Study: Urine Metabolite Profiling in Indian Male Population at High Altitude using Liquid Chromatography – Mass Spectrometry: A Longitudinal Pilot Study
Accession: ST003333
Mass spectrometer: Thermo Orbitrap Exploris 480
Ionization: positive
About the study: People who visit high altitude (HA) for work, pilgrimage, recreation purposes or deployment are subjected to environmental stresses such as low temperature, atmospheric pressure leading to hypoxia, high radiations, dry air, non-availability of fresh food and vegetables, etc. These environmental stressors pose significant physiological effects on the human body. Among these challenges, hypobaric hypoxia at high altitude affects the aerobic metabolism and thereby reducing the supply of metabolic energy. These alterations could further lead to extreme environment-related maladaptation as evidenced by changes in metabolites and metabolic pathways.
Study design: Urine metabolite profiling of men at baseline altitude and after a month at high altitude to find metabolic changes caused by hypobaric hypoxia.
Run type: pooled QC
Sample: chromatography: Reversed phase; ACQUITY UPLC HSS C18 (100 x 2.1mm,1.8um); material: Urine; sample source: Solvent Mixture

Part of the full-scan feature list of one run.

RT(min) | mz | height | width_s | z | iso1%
9.83 | 201.9912 | 2.1e6 | 33 | - | -
9.83 | 510.4008 | 1.9e6 | 6 | 1 | 35
9.85 | 496.4216 | 5.2e6 | 6 | 1 | 25
9.85 | 452.3954 | 3.2e6 | 5 | 1 | 28
9.85 | 408.3691 | 2.4e6 | 6 | 1 | 23
9.87 | 466.5355 | 8.0e6 | 4 | 1 | 36
9.87 | 227.1254 | 3.2e6 | 15 | - | -
9.87 | 431.2988 | 2.4e6 | 6 | 1 | 23
9.87 | 113.9638 | 2.3e6 | 37 | - | -
9.88 | 136.0483 | 5.5e6 | 7 | - | -
9.88 | 353.2669 | 2.9e6 | 5 | - | -
9.90 | 554.1767 | 1.4e7 | 5 | 1 | 45
9.90 | 371.1018 | 6.0e6 | 6 | 1 | 23
9.90 | 537.1502 | 2.3e6 | 6 | 1 | 42
9.95 | 598.5775 | 7.4e6 | 4 | 1 | 40
9.97 | 354.3372 | 2.0e6 | 5 | 1 | 26
10.03 | 101.0710 | 8.2e6 | 7 | - | -
10.03 | 115.0697 | 4.2e6 | 10 | - | -
10.05 | 598.5776 | 2.7e6 | 5 | - | -
10.07 | 558.4219 | 1.9e7 | 6 | 1 | 26
10.07 | 440.3590 | 1.4e7 | 7 | 1 | 20
10.07 | 602.4482 | 1.3e7 | 8 | 1 | 31
10.07 | 454.3747 | 1.2e7 | 7 | 1 | 23
10.07 | 528.4114 | 1.2e7 | 6 | 1 | 25
10.07 | 484.3853 | 1.2e7 | 7 | 1 | 28
10.07 | 498.4009 | 1.2e7 | 8 | 1 | 25
10.07 | 410.3484 | 1.2e7 | 8 | 1 | 24
10.07 | 396.3327 | 1.1e7 | 8 | 1 | 19
10.07 | 321.2640 | 1.1e7 | 11 | 1 | 15
10.07 | 646.4742 | 1.0e7 | 5 | 1 | 32
10.07 | 568.5306 | 9.8e6 | 4 | 1 | 43
10.07 | 542.4272 | 9.6e6 | 11 | 1 | 29
10.07 | 572.4376 | 9.6e6 | 8 | 1 | 33
10.07 | 586.4532 | 8.5e6 | 7 | 1 | 25
10.07 | 338.2906 | 7.9e6 | 13 | 1 | 20
10.07 | 616.4637 | 7.7e6 | 6 | 1 | 30
10.07 | 690.5004 | 6.9e6 | 9 | 1 | 32
10.07 | 366.3220 | 6.5e6 | 12 | 1 | 21
10.07 | 630.4793 | 6.3e6 | 6 | 1 | 33
10.07 | 352.3063 | 5.8e6 | 12 | 1 | 22
10.07 | 335.2797 | 5.7e6 | 8 | 1 | 18
10.07 | 660.4899 | 5.4e6 | 6 | 1 | 35
10.07 | 349.2955 | 5.2e6 | 7 | 1 | 15
10.07 | 734.5266 | 4.9e6 | 5 | 1 | 40
10.07 | 674.5055 | 4.2e6 | 11 | 1 | 42
10.07 | 365.2904 | 3.9e6 | 12 | - | -
10.07 | 704.5161 | 3.6e6 | 6 | 1 | 32
10.07 | 387.2724 | 3.6e6 | 8 | 1 | 23
10.07 | 343.2461 | 3.1e6 | 5 | 1 | 17
10.07 | 305.2691 | 3.1e6 | 8 | 1 | 21
10.07 | 778.5529 | 3.1e6 | 6 | 1 | 36
10.07 | 718.5315 | 2.9e6 | 12 | 1 | 44
10.07 | 748.5422 | 2.7e6 | 6 | 1 | 37
10.07 | 291.2534 | 2.5e6 | 9 | 1 | 14
10.07 | 401.2881 | 2.3e6 | 5 | 1 | 14
10.07 | 171.1494 | 2.3e6 | 72 | 1 | 11
10.07 | 371.2774 | 2.2e6 | 4 | - | -
10.07 | 322.2956 | 2.2e6 | 7 | - | -
10.07 | 277.2377 | 2.1e6 | 12 | - | -
10.07 | 762.5581 | 2.1e6 | 12 | 1 | 49
10.07 | 415.3038 | 1.9e6 | 7 | - | -
10.10 | 174.1280 | 1.9e6 | 270 | - | -
10.12 | 101.0711 | 8.7e6 | 13 | - | -
10.12 | 143.0817 | 3.6e6 | 26 | 1 | 8
10.17 | 101.0710 | 7.3e6 | 8 | - | -
10.17 | 568.5671 | 6.2e6 | 5 | 1 | 35
10.17 | 455.3350 | 1.9e6 | 5 | - | -
10.17 | 129.0660 | 1.9e6 | 25 | - | -
10.18 | 494.5668 | 1.7e7 | 5 | 1 | 35
10.20 | 124.0871 | 4.9e6 | 25 | - | -
10.22 | 384.3480 | 1.9e7 | 5 | 1 | 25
10.22 | 497.4070 | 1.8e7 | 5 | 1 | 27
10.22 | 429.4059 | 9.0e6 | 5 | 1 | 26
10.22 | 422.3040 | 1.9e6 | 5 | - | -
10.23 | 103.1316 | 4.9e6 | 4 | - | -
10.25 | 341.3168 | 2.4e6 | 5 | - | -
10.25 | 649.1246 | 2.0e6 | 4 | 1 | 47
10.25 | 633.1508 | 1.9e6 | 4 | 1 | 45
10.30 | 626.6087 | 2.5e6 | 5 | 1 | 48
10.32 | 136.0483 | 1.7e7 | 4 | 1 | 3
10.32 | 381.2981 | 4.8e6 | 4 | - | -
10.32 | 739.6063 | 2.0e6 | 4 | - | -
10.33 | 101.0710 | 6.6e6 | 7 | - | -
10.33 | 227.1254 | 6.1e6 | 8 | 1 | 8
10.40 | 101.0710 | 8.3e6 | 12 | - | -
10.45 | 596.5619 | 5.2e6 | 5 | 1 | 39
10.46 | 143.0817 | 3.7e6 | 91 | - | -
10.46 | 166.0977 | 2.3e6 | 21 | 1 | 12
10.46 | 504.3608 | 2.2e6 | 4 | 1 | 33
10.48 | 331.2677 | 2.7e6 | 36 | 1 | 11
10.48 | 1276.3551 | 2.5e6 | 180 | - | -
10.49 | 1279.3541 | 2.3e6 | 181 | 1 | 69
10.59 | 101.0710 | 6.6e6 | 4 | - | -
10.59 | 596.5983 | 2.2e6 | 7 | 1 | 41
10.59 | 1072.3086 | 2.1e6 | 15 | 1 | 106
10.61 | 702.2140 | 2.0e7 | 7 | 1 | 63
10.61 | 522.5980 | 5.2e6 | 14 | 1 | 43
10.62 | 103.1312 | 5.6e6 | 10 | - | -
10.62 | 723.1433 | 3.4e6 | 5 | 1 | 57
10.64 | 124.0871 | 7.7e6 | 19 | - | -
10.64 | 707.1695 | 4.1e6 | 5 | 1 | 55
10.74 | 124.0871 | 1.3e7 | 11 | - | -
10.74 | 415.3038 | 2.7e6 | 4 | - | -
10.74 | 166.0977 | 2.0e6 | 18 | - | -
10.77 | 101.0711 | 7.5e6 | 14 | - | -
10.87 | 101.0711 | 7.4e6 | 10 | - | -
10.90 | 610.6140 | 2.2e6 | 11 | 1 | 44
10.96 | 144.9824 | 2.5e6 | 58 | - | -
10.98 | 139.9881 | 1.9e6 | 39 | - | -
11.01 | 124.0871 | 6.8e6 | 13 | - | -
11.01 | 115.0701 | 3.1e6 | 7 | - | -
11.01 | 550.6294 | 2.8e6 | 10 | 1 | 40
11.03 | 101.0711 | 7.7e6 | 19 | - | -
11.03 | 776.2331 | 5.5e6 | 7 | 1 | 56
11.03 | 797.1624 | 5.0e6 | 5 | 1 | 62
11.03 | 781.1884 | 4.8e6 | 6 | 1 | 75
11.05 | 136.0483 | 8.0e6 | 11 | - | -
11.09 | 1277.3558 | 3.0e6 | 181 | 1 | 112
11.11 | 338.3423 | 8.5e6 | 6 | 1 | 27
11.16 | 139.9881 | 2.0e6 | 10 | - | -
11.44 | 144.9823 | 2.2e6 | 4 | - | -
11.50 | 101.0711 | 7.7e6 | 19 | - | -
11.52 | 871.1814 | 3.9e6 | 7 | 1 | 89
11.52 | 855.2075 | 3.8e6 | 7 | 1 | 81
11.52 | 850.2520 | 2.5e6 | 8 | - | -
11.53 | 851.2529 | 2.4e6 | 6 | 1 | 69
11.55 | 103.1312 | 5.5e6 | 29 | - | -
11.58 | 136.0483 | 1.2e7 | 32 | 1 | 6
11.63 | 144.9824 | 2.3e6 | 20 | - | -
11.73 | 139.9881 | 2.5e6 | 4 | - | -
11.81 | 101.0711 | 7.6e6 | 14 | - | -
11.82 | 139.9881 | 2.8e6 | 7 | - | -
11.86 | 124.0871 | 6.9e6 | 12 | - | -
11.92 | 139.9881 | 2.9e6 | 5 | - | -
11.92 | 1299.2835 | 2.0e6 | 177 | - | -
11.97 | 124.0871 | 9.7e6 | 26 | - | -
11.99 | 101.0711 | 7.5e6 | 28 | - | -
12.00 | 610.1847 | 4.8e6 | 6 | 1 | 47
12.02 | 136.0483 | 1.3e7 | 61 | - | -
12.02 | 152.0223 | 2.0e6 | 145 | - | -
12.04 | 184.9858 | 2.7e6 | 75 | - | -
12.10 | 184.9858 | 2.8e6 | 5 | - | -
12.17 | 144.9824 | 2.5e6 | 43 | - | -
12.17 | 924.2707 | 2.0e6 | 8 | 1 | 74
12.18 | 945.2001 | 2.9e6 | 9 | 1 | 80
12.18 | 929.2261 | 2.8e6 | 8 | 1 | 85
12.21 | 103.1312 | 4.8e6 | 6 | - | -
12.21 | 139.9881 | 3.3e6 | 18 | - | -
12.21 | 798.4952 | 2.0e6 | 6 | 1 | 43
12.23 | 685.4361 | 1.7e7 | 6 | 1 | 49
12.23 | 708.5121 | 9.0e6 | 6 | 1 | 49
12.23 | 764.5749 | 4.9e6 | 6 | 1 | 52
12.23 | 680.4809 | 4.6e6 | 5 | 1 | 45
12.23 | 701.4103 | 4.5e6 | 7 | 1 | 48
12.23 | 776.5133 | 4.5e6 | 7 | 1 | 55
12.23 | 763.5180 | 3.9e6 | 6 | 1 | 49
12.23 | 184.9858 | 3.2e6 | 14 | - | -
12.23 | 663.4542 | 3.1e6 | 6 | 1 | 55
12.23 | 736.5438 | 2.1e6 | 6 | 1 | 54
12.33 | 101.0711 | 7.5e6 | 4 | - | -
12.36 | 139.9881 | 3.4e6 | 13 | - | -
12.46 | 124.0871 | 6.9e6 | 13 | - | -
12.49 | 139.9881 | 3.6e6 | 5 | - | -
12.54 | 184.9858 | 3.5e6 | 12 | - | -
12.59 | 144.9824 | 2.4e6 | 13 | 1 | 8
12.65 | 111.0204 | 2.4e6 | 83 | - | -
12.67 | 101.0711 | 7.9e6 | 23 | - | -
12.70 | 136.0483 | 1.3e7 | 13 | - | -
12.72 | 184.9858 | 3.6e6 | 14 | - | -
12.82 | 111.0203 | 2.6e6 | 4 | - | -
12.90 | 136.0483 | 1.2e7 | 9 | - | -
12.90 | 101.0711 | 8.4e6 | 18 | - | -
12.90 | 184.9858 | 3.7e6 | 5 | - | -
13.04 | 111.0204 | 3.3e6 | 57 | - | -
13.08 | 124.0871 | 7.3e6 | 21 | - | -
13.08 | 1003.2455 | 1.9e6 | 11 | 1 | 89
13.11 | 144.9824 | 2.6e6 | 36 | - | -
13.22 | 124.0871 | 6.5e6 | 18 | - | -
13.26 | 136.0483 | 1.3e7 | 22 | - | -
13.26 | 101.0711 | 8.6e6 | 13 | - | -
13.35 | 184.9858 | 5.6e6 | 11 | 1 | 12
13.37 | 445.3144 | 2.0e7 | 4 | 1 | 19
13.37 | 660.4899 | 1.9e7 | 4 | 1 | 28
13.37 | 475.3249 | 1.9e7 | 4 | 1 | 23
13.37 | 415.3038 | 1.9e7 | 4 | 1 | 34
13.37 | 371.2775 | 1.9e7 | 4 | 1 | 17
13.37 | 519.3510 | 1.8e7 | 4 | 1 | 26
13.37 | 321.2640 | 1.7e7 | 4 | 1 | 17
13.37 | 357.2618 | 1.6e7 | 4 | 1 | 25
13.37 | 535.3251 | 1.6e7 | 4 | 1 | 23
13.37 | 674.5056 | 1.5e7 | 4 | 1 | 48
13.37 | 144.9824 | 1.5e7 | 4 | 1 | 6
13.37 | 459.3300 | 1.5e7 | 4 | 1 | 31
13.37 | 579.3512 | 1.5e7 | 4 | 1 | 31
13.37 | 623.3774 | 1.5e7 | 4 | 1 | 24
13.37 | 338.2907 | 1.3e7 | 4 | 1 | 24
13.37 | 491.2988 | 1.3e7 | 4 | 1 | 24
13.37 | 366.3221 | 1.2e7 | 5 | 1 | 21
13.37 | 563.3773 | 1.2e7 | 4 | 1 | 39
13.37 | 734.5266 | 1.2e7 | 4 | 1 | 41
13.37 | 489.3406 | 1.2e7 | 4 | 1 | 20
13.37 | 667.4034 | 1.2e7 | 4 | 1 | 28
13.37 | 607.4036 | 1.1e7 | 4 | 1 | 36
13.37 | 447.2727 | 1.1e7 | 4 | 1 | 18
13.37 | 533.3668 | 1.1e7 | 4 | 1 | 21
13.37 | 365.2905 | 1.0e7 | 4 | 1 | 25
13.37 | 718.5317 | 1.0e7 | 4 | 1 | 33
13.37 | 704.5160 | 9.8e6 | 4 | 1 | 44
13.37 | 651.4296 | 9.4e6 | 4 | 1 | 37
13.37 | 547.3826 | 9.4e6 | 4 | 1 | 28
13.37 | 503.3563 | 9.3e6 | 4 | 1 | 29
13.37 | 313.2354 | 8.7e6 | 4 | 1 | 12
13.37 | 711.4297 | 8.3e6 | 4 | 1 | 28
13.37 | 577.3929 | 8.2e6 | 4 | 1 | 30
13.37 | 352.3064 | 8.1e6 | 4 | 1 | 19
13.37 | 778.5527 | 8.0e6 | 4 | 1 | 38
13.37 | 349.2954 | 8.0e6 | 4 | 1 | 23
13.37 | 335.2797 | 8.0e6 | 5 | 1 | 24
13.37 | 563.3563 | 7.9e6 | 4 | 1 | 24
13.37 | 327.2511 | 7.9e6 | 5 | 1 | 17
13.37 | 593.3669 | 7.7e6 | 4 | 1 | 25
13.37 | 299.2197 | 7.6e6 | 5 | 1 | 16
13.37 | 637.3930 | 7.6e6 | 4 | 1 | 31
13.37 | 651.4089 | 7.4e6 | 4 | - | -
13.37 | 505.3145 | 7.2e6 | 4 | 1 | 20
13.37 | 607.3827 | 7.1e6 | 4 | 1 | 21
13.37 | 681.4191 | 6.8e6 | 4 | 1 | 33
13.37 | 621.4190 | 6.8e6 | 4 | 1 | 28
13.37 | 748.5422 | 6.6e6 | 4 | 1 | 33
13.37 | 635.4347 | 6.6e6 | 4 | - | -
13.37 | 403.2464 | 6.4e6 | 4 | 1 | 17
13.37 | 695.4559 | 6.4e6 | 4 | 1 | 39
13.37 | 519.3309 | 6.2e6 | 4 | 1 | 20
13.37 | 549.3409 | 6.1e6 | 4 | 1 | 45
13.37 | 755.4559 | 6.0e6 | 4 | - | -
13.37 | 762.5578 | 5.7e6 | 4 | 1 | 33
13.37 | 461.2883 | 5.4e6 | 4 | - | -
13.37 | 725.4452 | 5.2e6 | 4 | - | -
13.37 | 792.5684 | 5.0e6 | 4 | 1 | 23
13.37 | 379.3061 | 5.0e6 | 4 | 1 | 9
13.37 | 695.4350 | 5.0e6 | 4 | 1 | 39
13.37 | 679.4606 | 4.9e6 | 4 | - | -
13.37 | 739.4820 | 4.9e6 | 4 | - | -
13.37 | 154.9904 | 4.8e6 | 3 | - | -
13.37 | 665.4451 | 4.8e6 | 4 | - | -
13.37 | 475.3043 | 4.7e6 | 4 | 1 | 29
13.37 | 359.2200 | 4.6e6 | 4 | 1 | 12
13.37 | 806.5844 | 4.5e6 | 4 | 1 | 33
13.37 | 739.4610 | 4.5e6 | 4 | - | -
13.37 | 709.4715 | 4.3e6 | 4 | - | -
13.37 | 591.4087 | 4.3e6 | 4 | 1 | 59
13.37 | 799.4820 | 4.2e6 | 4 | - | -
13.37 | 822.5788 | 4.0e6 | 4 | 1 | 38
13.37 | 121.9663 | 3.8e6 | 4 | - | -
13.37 | 409.3167 | 3.6e6 | 4 | 1 | 24
13.37 | 417.2619 | 3.6e6 | 4 | - | -
13.37 | 723.4865 | 3.3e6 | 4 | - | -
13.37 | 769.4714 | 3.1e6 | 5 | - | -
13.37 | 424.3641 | 2.9e6 | 4 | - | -
13.37 | 468.3904 | 2.9e6 | 4 | - | -
13.37 | 464.3331 | 2.8e6 | 4 | 2 | 31
13.37 | 393.3220 | 2.6e6 | 5 | - | -
13.37 | 478.3491 | 2.5e6 | 4 | - | -
13.37 | 753.4980 | 2.4e6 | 4 | - | -
13.37 | 373.2357 | 2.4e6 | 4 | - | -
13.37 | 305.2691 | 2.3e6 | 5 | 1 | 26
13.37 | 226.3704 | 2.3e6 | 5 | - | -
13.37 | 783.4874 | 2.3e6 | 5 | - | -
13.37 | 291.2535 | 2.2e6 | 4 | 1 | 24
13.37 | 836.5949 | 2.2e6 | 4 | 1 | 29
13.37 | 486.3462 | 2.1e6 | 6 | 2 | 57
13.37 | 866.6055 | 2.0e6 | 3 | 1 | 28
13.37 | 380.3377 | 2.0e6 | 6 | 1 | 20
13.37 | 423.3325 | 2.0e6 | 5 | - | -
13.37 | 119.5230 | 1.9e6 | 5 | - | -
13.39 | 139.9881 | 1.1e7 | 5 | - | -
13.39 | 201.9913 | 6.4e6 | 5 | 1 | 8
13.39 | 182.9854 | 4.9e6 | 5 | - | -
13.39 | 141.9835 | 4.8e6 | 4 | - | -
13.39 | 160.9646 | 4.8e6 | 4 | 1 | 17
13.39 | 113.9638 | 4.6e6 | 5 | - | -
13.39 | 141.9588 | 4.3e6 | 5 | - | -
13.39 | 110.0201 | 3.3e6 | 5 | - | -
13.39 | 143.9592 | 1.9e6 | 6 | - | -
13.52 | 101.0711 | 8.8e6 | 17 | - | -
13.60 | 124.0871 | 7.1e6 | 15 | - | -
13.60 | 166.0977 | 1.9e6 | 48 | - | -
13.61 | 184.9858 | 4.0e6 | 15 | - | -
13.66 | 101.0711 | 8.9e6 | 12 | - | -
13.66 | 184.9858 | 4.1e6 | 19 | - | -
13.78 | 124.0871 | 5.6e6 | 5 | - | -
13.86 | 139.9881 | 3.8e6 | 9 | - | -
13.96 | 101.0711 | 9.2e6 | 13 | - | -
14.02 | 124.0871 | 1.1e7 | 14 | - | -
14.04 | 139.9881 | 3.8e6 | 5 | - | -
14.05 | 122.0966 | 3.0e6 | 44 | - | -
14.09 | 186.9813 | 1.1e7 | 3 | - | -
14.09 | 113.9637 | 7.7e6 | 5 | 1 | 16
14.09 | 304.8947 | 6.1e6 | 4 | 1 | 28
14.09 | 140.9960 | 4.3e6 | 4 | - | -
14.10 | 201.9913 | 1.6e7 | 6 | 1 | 5
14.10 | 287.8894 | 1.5e7 | 3 | - | -
14.10 | 160.9647 | 1.3e7 | 6 | 1 | 15
14.10 | 146.9806 | 1.2e7 | 4 | - | -
14.10 | 100.5101 | 1.0e7 | 3 | - | -
14.10 | 119.5231 | 1.0e7 | 4 | - | -
14.10 | 289.8898 | 7.6e6 | 3 | - | -
14.10 | 121.9663 | 6.9e6 | 4 | - | -
14.10 | 138.9956 | 6.1e6 | 4 | - | -
14.10 | 166.0978 | 5.5e6 | 5 | - | -
14.10 | 130.0613 | 4.9e6 | 3 | - | -
14.10 | 328.9160 | 4.2e6 | 4 | - | -
14.10 | 111.5220 | 3.9e6 | 4 | - | -
14.10 | 314.8503 | 3.5e6 | 6 | - | -
14.10 | 123.9645 | 3.3e6 | 3 | - | -
14.10 | 165.1137 | 3.0e6 | 3 | - | -
14.10 | 330.9164 | 2.8e6 | 3 | 1 | 25
14.10 | 179.9858 | 2.8e6 | 5 | - | -
14.10 | 103.9557 | 2.4e6 | 4 | - | -
14.10 | 131.5337 | 2.4e6 | 4 | - | -
14.10 | 155.9857 | 2.3e6 | 7 | - | -
14.10 | 108.5127 | 2.3e6 | 4 | - | -
14.10 | 178.9753 | 2.2e6 | 9 | - | -
14.10 | 213.1138 | 2.1e6 | 4 | - | -
14.10 | 113.0169 | 2.1e6 | 5 | - | -
14.10 | 143.9811 | 2.1e6 | 4 | - | -
14.10 | 165.9912 | 1.9e6 | 4 | - | -
14.12 | 128.9510 | 7.4e6 | 5 | - | -
14.12 | 129.0661 | 6.3e6 | 8 | - | -
14.12 | 165.9832 | 5.3e6 | 4 | - | -
14.12 | 169.9776 | 5.1e6 | 5 | - | -
14.12 | 131.9745 | 4.2e6 | 5 | - | -
14.12 | 108.0151 | 3.5e6 | 5 | - | -
14.12 | 110.5218 | 3.0e6 | 3 | - | -
14.12 | 223.9888 | 2.8e6 | 5 | - | -
14.12 | 111.9685 | 2.8e6 | 5 | - | -
14.12 | 122.9642 | 2.6e6 | 5 | - | -
14.12 | 200.9727 | 2.2e6 | 5 | - | -
14.12 | 111.9846 | 2.2e6 | 4 | - | -
14.12 | 174.9570 | 2.1e6 | 4 | - | -
14.12 | 109.0225 | 2.0e6 | 4 | - | -
14.12 | 126.9722 | 2.0e6 | 4 | - | -
14.12 | 152.9952 | 1.9e6 | 5 | - | -
14.14 | 172.9566 | 7.6e6 | 12 | - | -
14.14 | 105.0336 | 4.7e6 | 13 | - | -
14.14 | 125.0711 | 4.6e6 | 6 | - | -
14.14 | 130.0501 | 4.2e6 | 49 | - | -
14.14 | 158.9621 | 3.3e6 | 9 | - | -
14.14 | 152.0709 | 3.1e6 | 15 | - | -
14.14 | 174.9537 | 2.5e6 | 10 | - | -
14.14 | 186.9565 | 2.3e6 | 4 | - | -
14.14 | 115.0391 | 1.9e6 | 12 | - | -
14.17 | 191.9625 | 3.3e6 | 19 | - | -
14.17 | 146.0814 | 2.4e6 | 28 | - | -
14.20 | 125.0711 | 4.4e6 | 20 | - | -
14.23 | 111.0554 | 2.1e6 | 61 | 1 | 7
14.28 | 158.9616 | 3.0e6 | 9 | - | -
14.46 | 128.0457 | 2.2e6 | 20 | - | -
14.48 | 105.0336 | 4.5e6 | 12 | - | -
14.56 | 105.0336 | 5.0e6 | 6 | - | -
14.62 | 180.0658 | 7.1e6 | 33 | - | -
14.80 | 105.0336 | 6.8e6 | 14 | - | -
14.84 | 180.0658 | 9.0e6 | 15 | - | -
14.87 | 105.0336 | 6.8e6 | 4 | - | -
14.95 | 105.0336 | 7.5e6 | 5 | - | -
14.97 | 141.9588 | 2.2e6 | 10 | - | -
15.02 | 180.0658 | 1.0e7 | 12 | - | -
15.02 | 211.1081 | 4.8e6 | 60 | - | -
15.06 | 105.0336 | 8.2e6 | 7 | - | -
15.13 | 180.0658 | 1.1e7 | 4 | - | -
15.19 | 128.0456 | 3.3e6 | 70 | - | -
15.21 | 211.1080 | 5.0e6 | 20 | - | -
15.23 | 105.0336 | 8.8e6 | 10 | - | -
15.26 | 141.9588 | 1.9e6 | 13 | - | -
15.28 | 180.0658 | 1.2e7 | 9 | 1 | 11
15.28 | 105.0336 | 9.0e6 | 6 | - | -
15.31 | 118.0864 | 3.6e6 | 81 | - | -
15.34 | 180.0658 | 1.2e7 | 7 | 1 | 11
15.41 | 105.0336 | 8.8e6 | 18 | - | -
15.49 | 180.0658 | 1.2e7 | 6 | - | -
15.49 | 130.0500 | 5.0e6 | 37 | - | -
15.62 | 105.0336 | 8.5e6 | 10 | - | -
15.73 | 128.0456 | 2.9e6 | 4 | - | -
15.78 | 180.0658 | 1.1e7 | 7 | - | -
15.85 | 180.0658 | 1.1e7 | 10 | - | -
15.85 | 128.0456 | 2.9e6 | 6 | - | -
